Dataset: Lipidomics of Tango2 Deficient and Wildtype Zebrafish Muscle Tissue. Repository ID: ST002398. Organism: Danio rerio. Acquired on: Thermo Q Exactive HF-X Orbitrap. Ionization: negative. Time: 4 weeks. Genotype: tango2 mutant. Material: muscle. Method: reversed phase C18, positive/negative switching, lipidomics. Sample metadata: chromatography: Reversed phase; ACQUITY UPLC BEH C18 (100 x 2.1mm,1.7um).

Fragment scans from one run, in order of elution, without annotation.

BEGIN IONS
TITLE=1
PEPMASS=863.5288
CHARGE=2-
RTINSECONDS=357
215.831 100
215.858 96
387.021 22
435.019 64
580.047 22
650.053 25
END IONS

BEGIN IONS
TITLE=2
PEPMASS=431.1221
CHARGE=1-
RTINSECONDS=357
160.892 12
171.056 7
173.058 44
199.037 60
215.987 17
231.075 100
390.990 7
399.124 18
411.003 9
431.116 18
END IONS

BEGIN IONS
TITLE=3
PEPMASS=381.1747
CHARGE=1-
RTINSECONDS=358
96.959 40
99.925 51
115.920 17
116.928 87
125.872 32
126.880 100
154.053 16
208.075 17
340.979 22
381.179 38
END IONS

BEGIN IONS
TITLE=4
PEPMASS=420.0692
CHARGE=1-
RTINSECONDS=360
162.839 6
164.836 100
383.105 2
420.070 33
END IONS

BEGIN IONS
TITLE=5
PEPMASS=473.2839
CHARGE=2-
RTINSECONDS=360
60.566 2
66.362 1
205.160 4
219.110 5
301.701 2
412.987 1
431.937 1
453.007 1
457.248 2
473.283 100
END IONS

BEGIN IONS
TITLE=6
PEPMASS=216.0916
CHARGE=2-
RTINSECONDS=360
61.987 3
125.872 100
126.881 7
145.027 4
156.895 2
157.863 26
170.870 4
172.993 8
184.859 3
219.107 4
END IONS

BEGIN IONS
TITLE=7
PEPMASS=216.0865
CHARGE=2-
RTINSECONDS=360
61.988 3
125.872 100
126.881 8
145.027 3
156.895 2
157.863 29
170.871 4
172.992 8
184.859 4
219.114 3
END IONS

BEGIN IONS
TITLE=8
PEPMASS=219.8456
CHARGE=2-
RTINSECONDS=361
125.872 1
129.867 1
160.842 40
184.876 1
201.835 2
201.880 1
202.887 1
219.845 100
END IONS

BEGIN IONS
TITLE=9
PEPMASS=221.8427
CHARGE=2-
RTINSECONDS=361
162.839 48
176.837 2
203.831 2
204.882 1
219.846 1
221.842 100
END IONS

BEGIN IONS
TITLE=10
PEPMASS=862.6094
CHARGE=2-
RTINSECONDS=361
60.759 14
139.747 14
163.060 14
178.814 15
213.014 36
215.789 45
215.815 100
216.999 14
301.705 30
437.721 15
END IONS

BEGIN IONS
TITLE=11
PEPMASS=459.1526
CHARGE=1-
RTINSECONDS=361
162.892 3
219.036 8
245.091 100
427.141 2
438.997 3
459.155 27
END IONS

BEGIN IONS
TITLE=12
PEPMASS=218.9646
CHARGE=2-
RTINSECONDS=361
129.866 4
158.892 4
160.842 100
170.987 4
174.989 16
175.037 3
178.992 7
198.981 6
198.999 10
201.835 6
END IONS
